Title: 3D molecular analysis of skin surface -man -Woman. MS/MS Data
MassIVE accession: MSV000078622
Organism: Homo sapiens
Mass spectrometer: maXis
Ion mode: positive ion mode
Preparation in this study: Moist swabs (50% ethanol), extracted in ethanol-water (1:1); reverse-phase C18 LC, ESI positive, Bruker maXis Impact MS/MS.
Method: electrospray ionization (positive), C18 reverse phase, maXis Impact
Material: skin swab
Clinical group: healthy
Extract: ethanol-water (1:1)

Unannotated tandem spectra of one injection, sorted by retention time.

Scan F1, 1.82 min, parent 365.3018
strong (>30%): 131.0688 160.1329 189.0161 205.0730 226.0130 232.1491 233.1594 249.8956 273.9717 279.0249 289.0699 305.0039 306.1694
medium (5-30%): 155.0559 166.0616 168.0706 361.0997

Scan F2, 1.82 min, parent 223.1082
strong (>30%): 98.9700 108.9734 112.0235 123.1118 128.0357 131.0026 134.0543 140.0038 141.9559 150.0929 161.1059 175.0298 175.0772 176.0766 177.0047 177.0444 180.1049 182.9718 189.0160 194.9638 199.9864 200.9806 207.0269 207.0613 207.1042 221.0086 221.0885 221.2039

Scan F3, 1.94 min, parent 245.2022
strong (>30%): 95.9562 98.9561 121.0711 131.0003 149.0948 150.0806 159.0913 162.1381 167.1146 170.9835 180.1187 183.0983 187.0538 187.0974 187.9940 195.0943 203.1736 207.0755 211.1650 215.1601 226.1487 228.9635 237.7520 243.1346 243.1772
medium (5-30%): 147.1113 175.1008 235.0898

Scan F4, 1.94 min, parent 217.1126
strong (>30%): 107.0808 113.0579 116.0570 123.0389 123.0742 131.9976 143.0699 144.0790 145.0801 155.0558 158.9659 165.0551 183.1010 198.8706
medium (5-30%): 139.0728 144.0450 215.0201

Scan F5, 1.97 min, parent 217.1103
strong (>30%): 103.9105 123.0808 131.9861 144.0790 172.0384 175.0112 183.0997
medium (5-30%): 128.9854 131.0026 140.9992 145.0811 146.0511 162.9296 199.1064

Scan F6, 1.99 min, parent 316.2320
strong (>30%): 125.0916 175.2220 178.0920 182.0389 197.0618 212.1611 215.0260 216.1186 226.9953 227.1693 237.0714 255.1737 256.0137 257.0751 260.0961 275.0399 282.1015 283.0918 307.9198
medium (5-30%): 123.1096

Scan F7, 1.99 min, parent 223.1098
strong (>30%): 102.0123 104.0566 159.9661 166.9578 168.9670 185.0749 187.0648 196.1075 197.1317 205.0787

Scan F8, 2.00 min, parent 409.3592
strong (>30%): 130.9981 142.1192 143.1222 160.1285 218.1687 228.0490 258.8779 276.2061 277.2259 283.0616 306.1797 311.1691 320.1000 323.2195 336.1151 347.1685 348.9209 355.8058 369.2302 373.1334 375.1466 389.3596 404.7252 407.2555
medium (5-30%): 355.9372

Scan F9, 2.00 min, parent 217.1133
strong (>30%): 107.0458 119.8828 127.0535 127.0782 128.0582 130.9958 132.0068 144.0807 159.1491 165.0910 166.1051 170.9726 171.9367 183.0952 190.0160 195.0471 199.1121 200.0962 210.8211

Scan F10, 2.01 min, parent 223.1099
strong (>30%): 77.0493 91.9461 96.9393 141.9559 149.0120 161.1135 164.9606 165.0578 176.9995 178.0469 178.9402 182.9780 189.0516 189.1259 189.8103 195.0722 195.1250 203.0148 204.0938 205.0331 207.0814 221.0412 221.0767 221.1004

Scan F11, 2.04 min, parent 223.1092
strong (>30%): 107.0746 112.9881 121.0120 128.9606 135.9712 149.0098 161.1058 161.9734 165.0705 176.9994 182.9744 183.9584 187.1464 202.1593 207.1013 221.1624

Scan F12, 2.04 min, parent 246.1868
strong (>30%): 132.1051 132.1211 134.1141 159.9711 167.0658 178.9242 185.1263 187.0538 187.1038 188.1004 211.0927 217.0765 228.9725 240.1084 244.1152
medium (5-30%): 133.8930 155.0533 164.9785 182.9960

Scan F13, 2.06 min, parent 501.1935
strong (>30%): 116.0827 173.0999 175.0219 179.0680 202.0688 226.1087 301.1546 313.1417 321.2154 367.9350 373.1334 381.0130 383.0902 383.2538 461.0835 499.3045
medium (5-30%): 99.1017 298.3018 299.3511

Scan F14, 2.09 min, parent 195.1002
strong (>30%): 98.9779 109.9708 110.0701 128.9854 133.9506 138.0797 160.9922 176.1215 179.0040 185.1100 186.9885 192.0321 193.0787
medium (5-30%): 176.1848 192.9764

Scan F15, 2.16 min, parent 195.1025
strong (>30%): 98.0575 102.9250 110.0715 138.0668 146.9667 149.0245 150.9989 151.0379 153.0010 166.0540 169.0861 171.1393 174.9930 175.1115 179.1054 192.9793
medium (5-30%): 130.9982

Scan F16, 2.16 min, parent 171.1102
strong (>30%): 93.0313 112.9840 127.0671 128.0493 135.1233 142.0600 151.0356 152.9616 160.9544 169.0486
medium (5-30%): 130.0001 134.9961

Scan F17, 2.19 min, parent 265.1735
strong (>30%): 103.0644 121.0822 164.0368 166.0845 174.9904 185.9804 192.0764 201.0913 204.9848 207.1016 212.7588 231.1340 247.1317 247.1943 263.1318 263.1899 263.2125

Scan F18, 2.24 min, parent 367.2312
strong (>30%): 151.0920 167.0698 174.1282 185.1294 186.0784 287.0707 320.0116 358.6840 363.1832 365.1548 365.2591
medium (5-30%): 118.9414 136.9433 171.1108 185.0725 203.1258 222.9719 248.1718 250.0312 254.1103 267.1536 273.0736 309.1299 316.1357 324.1975 333.1378 351.2600 358.1038

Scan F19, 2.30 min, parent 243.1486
strong (>30%): 112.9183 133.1043 137.0571 146.0560 161.9785 171.0298 172.9769 195.1138 197.1256 211.1361 222.1164 225.1282 241.1055 241.1435
medium (5-30%): 86.0941 91.0551 92.9602 101.0558 129.0626 129.9410 150.0587 150.9694 210.1310 215.0609

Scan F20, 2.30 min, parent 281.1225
strong (>30%): 96.9961 103.0501 115.0835 126.1041 133.0790 137.0711 175.1245 184.9124 185.0992 186.0264 191.0791 199.1289 214.0406 219.0602 221.0352 221.0799 234.0870 238.1143 239.0580 250.0873 250.1975 251.0954 265.2502 279.0924
medium (5-30%): 186.0019 214.8829 235.0960

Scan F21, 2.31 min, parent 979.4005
strong (>30%): 501.1563
medium (5-30%): 114.0695 116.0398 189.0925 217.0501 267.1595 270.9985 285.1144 317.1408 322.9690 373.2640 419.2422 427.2258 442.1375 496.1831 499.2199 501.2070 502.1589 503.1405 568.1794 569.8600 599.9287 646.6800 737.2339 772.1451 789.9985 822.8088 870.1030

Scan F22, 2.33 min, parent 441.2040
strong (>30%): 131.0801 169.0032 184.9558 185.0911 186.0834 205.0644 215.1573 217.1410 218.1745 237.1143 237.1633 253.1146 281.1429 290.1027 306.8591 314.1108 328.1361 343.0020 345.1357 358.2613 363.2014 379.2746 383.1369 389.8074 393.1780 403.0059 422.1363
medium (5-30%): 423.6956

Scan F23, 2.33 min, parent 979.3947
strong (>30%): 107.1179 353.0445 454.5556 501.1618 502.1583 502.2081 730.8071 862.3423
medium (5-30%): 133.0377 240.9016 255.1037 287.0263 364.8950 457.1007 476.1310 501.0938 531.1697 545.3820 579.1329 657.9487 665.2328 686.3557 691.0822 738.1801 759.0617 875.9481 911.0440 977.7639

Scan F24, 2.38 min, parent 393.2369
strong (>30%): 144.0284 159.1140 174.1042 187.1029 209.1110 228.9635 243.0470 279.1477 286.1369 300.0987 311.1621 321.1227 329.0128 331.1352 334.2787 336.1662 351.2631 353.0323 355.2466 375.1235 376.0955 376.3000 378.2289 382.1325 390.2358 391.0973 391.1445 391.1799

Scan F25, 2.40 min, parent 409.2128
strong (>30%): 116.0741 148.0566 161.0957 174.0779 209.0735 231.1367 247.1658 257.1260 261.1484 276.1432 278.1543 279.0944 279.1443 287.0903 318.0557 327.1418 342.6776 347.0645 351.1361 358.1895 361.1296 366.1808 369.2338 379.4682 380.9778 382.9653 391.1954 407.1886

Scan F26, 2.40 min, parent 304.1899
strong (>30%): 94.0224 112.9712 113.0558 114.1057 123.0874 137.0640 166.9757 179.0306 185.0071 188.0676 189.1201 191.1395 197.1260 213.0779 234.2575 242.1449 244.1340 244.9836 245.0771 247.0406 259.0988 260.2661 269.1377 285.2790 287.1375 288.1467 289.1238 302.1672

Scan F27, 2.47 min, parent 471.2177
strong (>30%): 129.0669 140.0439 225.0627 261.1367 283.1489 286.3088 291.1581 303.1612 317.0348 337.2620 355.2318 361.2132 365.6712 382.0394 411.2253 412.1984 415.1295 415.2546 425.2088 427.0205 452.2168 455.0101 456.2493 462.8589 464.4787 466.2217 467.4171 469.1720

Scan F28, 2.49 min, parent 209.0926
strong (>30%): 101.9440 110.0668 143.9519 145.0380 149.0560 163.0186 171.1287 186.9776 189.0488 189.9282 190.9773 193.1258 207.0641 207.1443

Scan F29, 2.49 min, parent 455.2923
strong (>30%): 152.0595 152.0914 167.0658 170.1590 177.1096 179.8838 203.1169 208.1452 234.0719 241.1426 261.0760 267.1595 269.2487 301.0648 322.0506 329.6592 331.1170 342.0702 364.9786 376.1804 392.2039 395.3831 412.2524 413.2534 415.1124 452.2292 453.2086 453.2300

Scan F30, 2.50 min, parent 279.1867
strong (>30%): 123.0779 160.1323 163.9754 169.0860 171.1235 176.0581 182.9718 193.1534 221.0311 232.1151 236.1041 237.1940 239.0488 245.1146 247.1565 259.1245 261.1081 261.1594 263.0960 276.1797 277.0984 277.1331

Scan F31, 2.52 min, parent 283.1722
strong (>30%): 93.0331 131.0025 163.1151 163.1481 170.0784 175.0849 178.1263 188.0430 190.9909 201.0656 203.9457 207.0954 209.0792 217.9980 235.1293 240.1576 251.0795 251.1299 257.2344 263.1313 265.1265 265.1502 267.1625 281.1374
medium (5-30%): 167.8563 205.1155 238.8148 251.1079

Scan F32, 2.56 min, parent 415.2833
strong (>30%): 133.0860 177.1107 197.0590 221.1324
medium (5-30%): 85.8653 103.9044 143.1151 174.1305 175.1009 184.0772 207.0384 222.1373 254.1892 265.1607 309.0733 327.2017 330.2630 353.2203 358.0466 371.2234 374.1374 375.8408 397.1936 409.0849 410.2167 412.8935 413.1766 413.2250

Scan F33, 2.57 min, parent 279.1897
strong (>30%): 98.1205 119.0476 131.0026 142.0718 149.0074 149.0900 166.0846 171.1287 174.9692 175.0245 216.1217 222.0779 234.1358 236.1653 242.0800 245.0492 251.1208 258.1420 262.1028 277.0867 277.1331
medium (5-30%): 135.0747 184.9396 207.0569 235.9940 237.9516 253.8466 276.9542

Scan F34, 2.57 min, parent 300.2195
strong (>30%): 102.0968 103.0946 130.8569 147.0438 156.0338 157.0696 159.0694 171.1131 174.1042 177.0394 191.1039 193.1408 202.1004 203.0715 204.0710 209.0794 209.1571 214.1368 227.1123 238.1144 239.1012 240.0561 246.1220 255.1769 261.8869 298.1059 298.1339 298.1609

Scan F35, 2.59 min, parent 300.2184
strong (>30%): 139.0448 150.0905 157.0797 171.1158 181.0496 193.1370 203.0631 203.1028 215.1341 221.0768 242.1311 265.1467 272.0908 272.1499 281.7007
medium (5-30%): 93.0678 146.0633 150.0665 173.0686 177.9938 189.0735 202.1100 203.0830 240.1333 241.0624 263.1252 281.1265 283.1689

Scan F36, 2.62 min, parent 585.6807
strong (>30%): 120.0792 167.0712 181.0508 186.1352 195.0988 212.0947 243.0845 245.1398 247.1318 270.8286 283.1457 323.1519 335.1931 343.1942 355.1683 407.1957 459.2398 470.7535 495.0009 503.3109 504.3071 523.2750 524.2770 531.5887 544.1008 555.1207 583.3041 583.7021

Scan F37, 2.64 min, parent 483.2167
strong (>30%): 122.0388 137.0593 140.0533 151.0820 152.1725 163.0695 178.0734 182.0685 209.0881 228.0761 263.0832 279.1046 286.1269 293.0866 297.1207 315.1195 329.1104 382.2455 393.1545 412.9947 415.2018 425.3893 436.6728 437.1096 445.3489 465.9552 479.2717 481.2668

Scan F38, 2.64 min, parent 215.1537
strong (>30%): 96.9825 107.0849 142.0457 154.1209 154.9543 157.0298 172.1345 183.1038 184.0962 185.1183 197.1304 199.1037
medium (5-30%): 207.0127

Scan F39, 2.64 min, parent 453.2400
strong (>30%): 122.0784 129.1008 134.9914 156.0811 161.0756 162.0596 169.1352 184.0962 213.1217 217.0795 235.1327 240.1826 252.1816 256.1188 282.0481 297.1927 303.0814 315.0605 320.8375 336.6810 393.2137 393.3084 394.2285 403.1374 421.1720 422.1773 450.2003 451.2128

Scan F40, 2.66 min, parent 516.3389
strong (>30%): 146.0585 175.0931 213.1247 356.1815 446.2777 499.2769 500.2805
medium (5-30%): 155.0659 173.0765 195.1140 219.0132 245.1331 251.1367 274.1695 287.1513 303.1682 305.1465 307.1487 343.0797 345.1470 371.3865 372.9453 392.2121 404.1451 427.1850 457.7267 492.1886 498.8025

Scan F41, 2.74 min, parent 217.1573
strong (>30%): 95.0829 108.0799 115.0494 129.0714 130.0772 144.8320 147.0462 158.0739 159.0789 174.0701 174.9903 178.9615 186.0672 189.0913 195.0889 195.9738
medium (5-30%): 115.1306 161.2070 215.0494

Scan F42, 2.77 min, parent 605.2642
strong (>30%): 168.0733 217.0767 240.0316 246.1691 250.1176 267.1240 313.2441 356.0990 361.0432 377.2314 411.1770 415.2426 460.1400 525.2936 532.8879 543.3025 547.3876 558.7181 560.6674 561.2094 575.3324 588.3076 591.2509 596.2991 598.6341 600.3249 602.2232 603.2904

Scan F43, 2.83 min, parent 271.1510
strong (>30%): 143.0175 152.0375 154.0909 154.9890 161.0605 181.0577 198.1193 205.0959 211.1304 211.1709 212.1409 213.1827 217.1264 219.1222 228.0701 233.0470 233.2232 248.1620 249.1128 253.1153 253.1401 253.2161 255.1166 259.0894 263.1478 266.0418 269.1398 269.1689

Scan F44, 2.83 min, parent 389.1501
strong (>30%): 125.1317 130.0614 166.0026 171.0715 192.0377 219.0986 230.1189 236.0766 239.0828 246.0784 248.0899 265.0819 267.2214 271.0937 275.0697 283.1789 305.0804 311.1447 311.2113 323.1838 339.1137 345.0767 347.1612 357.8773 369.1577 370.2368 371.1142 387.2264

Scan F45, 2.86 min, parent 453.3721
strong (>30%): 114.0314 123.0434 156.1060 166.0591 173.8576 176.0938 181.0486 194.1228 195.0945 225.1015 242.1111 251.1272 256.0839 257.2029 265.1078 280.9230 285.0743 290.1029 325.0985 344.1237 349.1814 362.4095 387.1482 425.2006 436.3279 451.1816 451.2411 451.5230

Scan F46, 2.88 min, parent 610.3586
strong (>30%): 119.0824 142.0576 159.0807 163.0721 167.0299 177.0498 181.0590 207.0814 212.8952 237.0194 250.1109 253.0958 310.8955 312.1565 322.1686 351.0022 359.1170 405.0257 474.1705 545.2429 547.4850 548.3257 565.2899 578.4582 600.2124 603.6694 607.0529 607.2441

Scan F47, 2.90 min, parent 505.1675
strong (>30%): 108.0965 125.0094 135.1142 162.0243 181.0458 182.0553 195.0585 210.0707 237.0012 263.1416 276.1041 295.2030 299.1518 374.6500 395.0275 423.0860 426.2603 427.1894 433.1082 473.2786 476.1273 476.2707 484.5277 488.2189 489.9001 492.7516 502.2266 503.2574

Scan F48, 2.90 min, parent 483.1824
strong (>30%): 181.0483
medium (5-30%): 110.0333 115.8686 122.0961 136.0457 137.0596 151.0397 155.8550 181.0818 182.0519 182.0982 187.1085 199.0548 209.0307 223.0580 231.0632 232.0783 233.0685 249.0816 250.0783 325.0902 343.0972 343.1352 343.9209 378.1055 401.1862 481.2536 481.5579

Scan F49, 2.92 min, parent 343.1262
strong (>30%): 181.0469 325.0938
medium (5-30%): 83.9200 97.0258 103.0544 125.0555 140.0515 141.0468 153.0554 154.9670 162.0295 163.0737 167.8723 182.0511 199.0602 213.1715 217.0535 219.0961 222.0665 242.1393 265.9384 266.1007 283.0756 283.1487 298.1237 299.1245 307.0829 341.2051

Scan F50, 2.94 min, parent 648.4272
strong (>30%): 631.3517
medium (5-30%): 131.0734 134.0889 140.0416 149.0853 177.1145 178.1187 207.0758 226.1538 246.1628 343.1314 349.1801 371.2371 385.2046 405.1781 460.3705 482.7638 543.2969 582.3372 605.9552 630.4424 631.1222 631.1572 632.3528 633.3494 644.7287 646.3290 646.5845

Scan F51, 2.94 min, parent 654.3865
strong (>30%): 110.0085 127.0379 129.1054 170.1280 189.0818 259.7145 311.1659 312.0969 336.2212 345.1434 399.1437 411.1890 467.7443 469.2088 505.1206 506.2398 535.3116 557.7166 578.1234 581.9338 591.3524 636.3676 642.7090 642.9966 647.8959 651.3349 651.7159 652.0817
